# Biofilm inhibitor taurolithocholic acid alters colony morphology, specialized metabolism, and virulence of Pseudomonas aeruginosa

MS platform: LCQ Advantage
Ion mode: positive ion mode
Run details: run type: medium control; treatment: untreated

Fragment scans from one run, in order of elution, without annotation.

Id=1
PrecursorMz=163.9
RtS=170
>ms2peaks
88.7/1345
89.5/292
100.7/606
103.8/1658
104.8/481
106.7/1519
117.2/555
117.8/630
119.6/268
121.7/279
130.8/683
131.7/4344
133.6/4305
146.0/362
146.9/391
148.6/619
149.6/9999
163.7/1149

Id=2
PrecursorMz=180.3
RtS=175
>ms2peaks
88.7/887
104.9/567
105.8/651
147.4/1595
148.7/1589
162.2/404
162.8/9999
165.7/1824
180.0/1957

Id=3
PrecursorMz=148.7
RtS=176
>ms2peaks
72.8/324
106.7/354
116.6/9999
120.8/1592
134.4/4592

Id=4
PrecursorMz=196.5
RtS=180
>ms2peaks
160.8/236
163.6/9999
164.5/278
177.8/332
178.7/228
180.9/1864
181.6/3933

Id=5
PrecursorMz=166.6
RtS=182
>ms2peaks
71.9/1948
74.0/3779
85.8/2269
105.2/6562
109.8/2110
119.6/4487
121.8/2519
122.8/3750
131.0/1672
134.7/4660
137.6/2127
138.8/1647
146.1/1399
147.5/1616
148.6/9999
150.8/1792
152.5/7890
166.6/9135

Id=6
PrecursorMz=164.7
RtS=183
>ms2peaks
88.6/749
97.6/452
104.6/3186
106.3/1099
110.7/1144
117.5/2854
120.1/1979
131.6/6293
132.7/6259
133.6/5288
135.6/1507
146.7/922
147.9/1921
149.6/9999
150.5/8300
165.0/315

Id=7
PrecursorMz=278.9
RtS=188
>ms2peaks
149.0/2534
160.7/1949
166.8/4502
204.5/9999
218.7/4191
236.8/1377
250.7/5595
264.0/1499
267.9/980
278.9/541

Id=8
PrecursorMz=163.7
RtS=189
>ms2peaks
88.8/1504
97.0/553
102.8/555
103.6/1095
106.7/4907
117.0/1333
117.9/1144
118.7/1844
119.4/898
130.7/2423
131.6/3923
133.7/5571
145.0/9999
146.5/538
148.8/648
149.6/7299
154.1/563
163.7/1615

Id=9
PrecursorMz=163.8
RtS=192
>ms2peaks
83.0/473
88.7/1030
89.9/716
104.8/1025
105.7/412
107.0/3930
117.8/642
118.7/1186
119.5/925
130.6/532
131.7/1457
133.7/2285
135.8/454
144.7/543
148.4/358
149.6/9999
150.7/417
162.3/550

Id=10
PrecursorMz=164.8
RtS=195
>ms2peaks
104.9/1218
105.7/1765
117.7/355
119.4/591
120.8/883
128.8/1304
131.7/3217
132.7/4702
133.7/6479
136.0/3383
136.8/1291
137.5/984
146.5/461
149.4/5058
150.6/9999

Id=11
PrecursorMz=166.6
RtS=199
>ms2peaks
92.9/881
101.9/538
109.5/1037
120.1/4170
120.8/647
121.9/527
122.6/504
132.9/510
134.6/6391
139.0/1688
148.7/9999
152.6/8193
155.0/1511
166.2/1102

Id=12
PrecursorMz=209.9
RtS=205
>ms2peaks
102.5/1128
135.1/2054
153.9/1782
157.9/1098
163.3/1817
172.8/905
177.7/6533
181.7/1638
191.1/3296
192.6/4221
194.5/310
195.5/9999
206.7/1156
